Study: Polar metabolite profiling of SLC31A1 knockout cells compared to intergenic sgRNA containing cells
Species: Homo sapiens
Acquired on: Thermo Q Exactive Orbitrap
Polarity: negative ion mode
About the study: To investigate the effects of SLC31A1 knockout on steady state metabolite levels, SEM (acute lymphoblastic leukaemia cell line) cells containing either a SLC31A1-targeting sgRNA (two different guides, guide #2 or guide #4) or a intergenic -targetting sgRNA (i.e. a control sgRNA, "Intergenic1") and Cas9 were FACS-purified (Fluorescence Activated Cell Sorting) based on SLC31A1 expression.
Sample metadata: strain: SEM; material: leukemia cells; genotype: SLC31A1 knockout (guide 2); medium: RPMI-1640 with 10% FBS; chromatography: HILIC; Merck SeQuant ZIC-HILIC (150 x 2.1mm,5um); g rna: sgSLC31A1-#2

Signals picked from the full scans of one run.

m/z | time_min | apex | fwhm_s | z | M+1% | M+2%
113.024 | 11.12 | 2.4e5 | 13 | - | - | -
154.014 | 11.12 | 2.1e5 | 44 | - | - | -
237.025 | 11.12 | 2.1e5 | 12 | - | - | -
153.946 | 11.12 | 1.6e5 | 33 | - | - | -
497.058 | 11.12 | 1.0e5 | 14 | - | - | -
353.053 | 11.12 | 1.0e5 | 13 | - | - | -
161.009 | 11.14 | 1.2e6 | 10 | 1 | 9 | -
407.027 | 11.14 | 5.5e5 | 23 | - | - | -
108.004 | 11.14 | 4.2e5 | 6 | - | - | -
72.993 | 11.14 | 2.7e5 | 12 | - | - | -
735.987 | 11.14 | 2.0e5 | 15 | - | - | -
463.053 | 11.14 | 1.1e5 | 13 | - | - | -
303.036 | 11.14 | 1.0e5 | 16 | - | - | -
426.982 | 11.16 | 7.1e5 | 16 | - | - | -
134.047 | 11.16 | 4.2e5 | 56 | - | - | -
193.035 | 11.16 | 3.1e5 | 13 | - | - | -
401.017 | 11.16 | 2.1e5 | 10 | - | - | -
142.999 | 11.16 | 2.0e5 | 10 | - | - | -
226.036 | 11.16 | 1.4e5 | 7 | - | - | -
406.031 | 11.16 | 1.1e5 | 21 | - | - | -
379.033 | 11.18 | 9.5e5 | 16 | 1 | 14 | -
402.995 | 11.18 | 4.5e5 | 13 | - | - | -
378.036 | 11.18 | 2.2e5 | 17 | - | - | -
409.043 | 11.18 | 1.3e5 | 21 | - | - | -
135.021 | 11.18 | 1.1e5 | 9 | - | - | -
504.959 | 11.18 | 1.0e5 | 20 | - | - | -
363.068 | 11.18 | 1.0e5 | 21 | - | - | -
101.004 | 11.18 | 9.8e4 | 14 | - | - | -
153.030 | 11.18 | 9.4e4 | 30 | - | - | -
456.993 | 11.20 | 9.9e5 | 12 | 1 | 17 | -
272.041 | 11.20 | 6.1e5 | 16 | 1 | 15 | -
328.937 | 11.20 | 1.6e5 | 10 | - | - | -
480.982 | 11.20 | 1.2e5 | 24 | - | - | -
233.155 | 11.20 | 9.9e4 | 33 | - | - | -
466.943 | 11.20 | 9.4e4 | 8 | - | - | -
437.019 | 11.22 | 1.1e6 | 13 | 1 | 16 | -
307.048 | 11.22 | 5.6e5 | 14 | - | - | -
164.056 | 11.22 | 3.2e5 | 12 | - | - | -
277.037 | 11.22 | 2.8e5 | 17 | - | - | -
261.025 | 11.22 | 2.5e5 | 19 | - | - | -
534.969 | 11.22 | 2.1e5 | 8 | - | - | -
422.795 | 11.22 | 1.5e5 | 9 | - | - | -
795.056 | 11.22 | 1.3e5 | 7 | - | - | -
154.050 | 11.22 | 1.1e5 | 19 | - | - | -
322.031 | 11.22 | 1.0e5 | 22 | - | - | -
183.013 | 11.22 | 9.9e4 | 7 | - | - | -
351.038 | 11.24 | 8.9e5 | 21 | - | - | -
415.037 | 11.24 | 7.7e5 | 12 | - | - | -
273.025 | 11.24 | 7.3e5 | 15 | - | - | -
279.053 | 11.24 | 5.5e5 | 13 | - | - | -
459.001 | 11.24 | 5.4e5 | 10 | - | - | -
223.046 | 11.24 | 3.5e5 | 12 | - | - | -
350.042 | 11.24 | 2.2e5 | 21 | - | - | -
278.057 | 11.24 | 1.3e5 | 8 | - | - | -
105.757 | 11.24 | 1.2e5 | 12 | - | - | -
208.046 | 11.24 | 1.1e5 | 8 | - | - | -
199.025 | 11.26 | 5.7e5 | 16 | - | - | -
157.012 | 11.26 | 3.5e5 | 14 | - | - | -
306.052 | 11.26 | 1.7e5 | 14 | - | - | -
481.046 | 11.26 | 1.6e5 | 9 | - | - | -
423.254 | 11.26 | 1.6e5 | 12 | - | - | -
452.982 | 11.26 | 1.3e5 | 8 | - | - | -
178.036 | 11.26 | 1.2e5 | 9 | - | - | -
439.053 | 11.26 | 9.5e4 | 15 | - | - | -
289.115 | 11.28 | 1.3e5 | 8 | - | - | -
109.029 | 11.28 | 1.1e5 | 21 | - | - | -
169.014 | 11.28 | 1.0e5 | 28 | - | - | -
139.023 | 11.28 | 9.5e4 | 65 | - | - | -
88.988 | 11.30 | 6.0e5 | 37 | - | - | -
321.027 | 11.30 | 5.8e5 | 27 | - | - | -
381.048 | 11.30 | 3.1e5 | 33 | - | - | -
306.940 | 11.30 | 3.0e5 | 38 | - | - | -
427.985 | 11.30 | 1.1e5 | 24 | - | - | -
161.026 | 11.30 | 9.7e4 | 13 | - | - | -
392.002 | 11.30 | 9.3e4 | 7 | - | - | -
310.988 | 11.32 | 3.9e5 | 29 | - | - | -
249.042 | 11.32 | 3.2e5 | 26 | - | - | -
87.009 | 11.32 | 3.0e5 | 31 | - | - | -
407.008 | 11.32 | 2.9e5 | 23 | - | - | -
362.051 | 11.32 | 1.3e5 | 10 | - | - | -
416.040 | 11.32 | 1.3e5 | 10 | - | - | -
228.997 | 11.33 | 5.3e5 | 34 | - | - | -
134.989 | 11.33 | 2.0e5 | 12 | - | - | -
319.044 | 11.33 | 2.0e5 | 19 | - | - | -
97.029 | 11.33 | 1.5e5 | 19 | - | - | -
176.020 | 11.33 | 1.2e5 | 7 | - | - | -
423.077 | 11.33 | 1.2e5 | 34 | - | - | -
197.914 | 11.35 | 3.7e5 | 21 | - | - | -
251.041 | 11.35 | 2.8e5 | 22 | - | - | -
320.031 | 11.35 | 1.6e5 | 15 | - | - | -
265.056 | 11.35 | 1.2e5 | 12 | - | - | -
78.959 | 11.35 | 9.5e4 | 20 | - | - | -
276.929 | 11.37 | 3.0e5 | 15 | - | - | -
146.975 | 11.37 | 1.2e5 | 12 | - | - | -
104.991 | 11.37 | 1.1e5 | 12 | - | - | -
483.043 | 11.37 | 1.0e5 | 17 | - | - | -
163.040 | 11.37 | 1.0e5 | 14 | - | - | -
283.264 | 11.39 | 1.1e5 | 48 | - | - | -
280.978 | 11.39 | 1.1e5 | 14 | - | - | -
437.038 | 11.39 | 1.0e5 | 13 | - | - | -
179.020 | 11.41 | 9.8e5 | 12 | - | - | -
197.978 | 11.41 | 7.7e5 | 43 | - | - | -
279.015 | 11.41 | 5.4e5 | 13 | 1 | 14 | -
108.004 | 11.41 | 5.0e5 | 16 | - | - | -
385.026 | 11.41 | 2.5e5 | 29 | - | - | -
234.062 | 11.41 | 1.8e5 | 12 | - | - | -
219.032 | 11.41 | 1.3e5 | 12 | - | - | -
189.040 | 11.41 | 1.3e5 | 36 | - | - | -
375.029 | 11.41 | 1.3e5 | 7 | - | - | -
394.031 | 11.41 | 1.2e5 | 12 | - | - | -
427.022 | 11.41 | 1.1e5 | 13 | - | - | -
218.031 | 11.41 | 1.0e5 | 20 | - | - | -
286.970 | 11.41 | 9.8e4 | 14 | - | - | -
247.046 | 11.43 | 7.0e5 | 13 | - | - | -
395.028 | 11.43 | 5.9e5 | 12 | 1 | 17 | -
88.040 | 11.43 | 2.6e5 | 10 | - | - | -
295.046 | 11.43 | 2.6e5 | 15 | - | - | -
114.019 | 11.43 | 2.1e5 | 8 | - | - | -
265.048 | 11.43 | 1.8e5 | 8 | - | - | -
428.990 | 11.43 | 1.8e5 | 23 | - | - | -
267.036 | 11.45 | 3.5e5 | 14 | - | - | -
249.061 | 11.45 | 3.3e5 | 13 | - | - | -
158.009 | 11.45 | 2.4e5 | 10 | - | - | -
405.040 | 11.45 | 1.9e5 | 10 | - | - | -
303.044 | 11.45 | 1.9e5 | 9 | - | - | -
479.048 | 11.45 | 1.6e5 | 12 | - | - | -
373.061 | 11.45 | 1.4e5 | 8 | - | - | -
208.993 | 11.45 | 1.3e5 | 16 | - | - | -
256.046 | 11.45 | 1.1e5 | 8 | - | - | -
398.957 | 11.45 | 1.1e5 | 22 | - | - | -
453.033 | 11.45 | 1.0e5 | 26 | - | - | -
149.061 | 11.45 | 9.5e4 | 14 | - | - | -
656.890 | 11.45 | 9.4e4 | 15 | - | - | -
303.083 | 11.47 | 1.4e6 | 10 | 1 | 13 | -
285.073 | 11.47 | 7.3e5 | 10 | 1 | 16 | -
293.051 | 11.47 | 6.5e5 | 15 | - | - | -
153.990 | 11.47 | 3.6e5 | 37 | - | - | -
432.092 | 11.47 | 3.0e5 | 10 | - | - | -
509.059 | 11.47 | 2.9e5 | 13 | - | - | -
197.018 | 11.47 | 1.3e5 | 12 | - | - | -
302.052 | 11.47 | 1.1e5 | 20 | - | - | -
108.003 | 11.49 | 5.0e5 | 7 | - | - | -
157.025 | 11.49 | 3.7e5 | 14 | - | - | -
363.057 | 11.49 | 3.6e5 | 15 | - | - | -
241.012 | 11.49 | 2.8e5 | 12 | - | - | -
255.015 | 11.49 | 1.6e5 | 12 | - | - | -
466.943 | 11.49 | 1.4e5 | 31 | - | - | -
427.940 | 11.49 | 1.2e5 | 8 | - | - | -
317.015 | 11.49 | 1.1e5 | 12 | - | - | -
153.019 | 11.49 | 9.8e4 | 39 | - | - | -
249.025 | 11.51 | 2.9e5 | 15 | - | - | -
602.987 | 11.51 | 2.6e5 | 36 | 1 | 29 | -
135.035 | 11.51 | 2.1e5 | 13 | - | - | -
323.062 | 11.51 | 2.0e5 | 15 | - | - | -
184.986 | 11.51 | 1.9e5 | 14 | - | - | -
154.006 | 11.51 | 1.5e5 | 12 | - | - | -
169.051 | 11.51 | 1.1e5 | 19 | - | - | -
339.057 | 11.51 | 1.1e5 | 21 | - | - | -
118.998 | 11.53 | 1.5e6 | 3 | - | - | -
287.041 | 11.53 | 2.1e5 | 23 | - | - | -
402.011 | 11.53 | 1.6e5 | 10 | - | - | -
159.030 | 11.53 | 1.3e5 | 24 | - | - | -
316.981 | 11.53 | 1.3e5 | 27 | - | - | -
219.051 | 11.53 | 1.0e5 | 15 | - | - | -
288.036 | 11.53 | 9.6e4 | 29 | - | - | -
341.073 | 11.55 | 6.6e5 | 12 | 1 | 15 | -
388.966 | 11.55 | 4.5e5 | 24 | - | - | -
198.064 | 11.55 | 3.0e5 | 11 | - | - | -
281.051 | 11.55 | 2.3e5 | 16 | - | - | -
135.035 | 11.55 | 2.0e5 | 13 | - | - | -
125.024 | 11.55 | 1.8e5 | 22 | - | - | -
170.997 | 11.55 | 1.2e5 | 13 | - | - | -
387.969 | 11.55 | 1.1e5 | 37 | - | - | -
140.982 | 11.55 | 9.5e4 | 30 | - | - | -
263.041 | 11.57 | 3.3e5 | 36 | - | - | -
299.041 | 11.57 | 1.4e5 | 29 | - | - | -
198.015 | 11.57 | 1.1e5 | 8 | - | - | -
387.057 | 11.57 | 9.8e4 | 40 | - | - | -
275.041 | 11.59 | 8.8e5 | 29 | 1 | 14 | -
257.030 | 11.59 | 7.1e5 | 16 | 1 | 13 | -
185.046 | 11.59 | 1.7e5 | 15 | - | - | -
394.986 | 11.59 | 1.6e5 | 9 | - | - | -
185.009 | 11.59 | 1.3e5 | 17 | - | - | -
238.007 | 11.59 | 1.0e5 | 34 | - | - | -
197.911 | 11.61 | 3.7e5 | 16 | - | - | -
237.025 | 11.61 | 3.7e5 | 14 | - | - | -
371.539 | 11.61 | 1.7e5 | 13 | - | - | -
347.062 | 11.61 | 1.6e5 | 33 | - | - | -
151.040 | 11.61 | 9.9e4 | 27 | - | - | -
226.035 | 11.61 | 9.6e4 | 19 | - | - | -
334.010 | 11.63 | 3.8e5 | 9 | - | - | -
239.004 | 11.63 | 2.6e5 | 54 | - | - | -
222.972 | 11.63 | 2.0e5 | 14 | - | - | -
368.977 | 11.63 | 1.6e5 | 9 | - | - | -
293.032 | 11.63 | 1.4e5 | 9 | - | - | -
228.015 | 11.63 | 1.2e5 | 15 | - | - | -
365.017 | 11.64 | 4.6e5 | 9 | 1 | 16 | -
178.982 | 11.64 | 3.4e5 | 15 | - | - | -
246.990 | 11.64 | 2.4e5 | 7 | - | - | -
315.036 | 11.64 | 2.2e5 | 16 | - | - | -
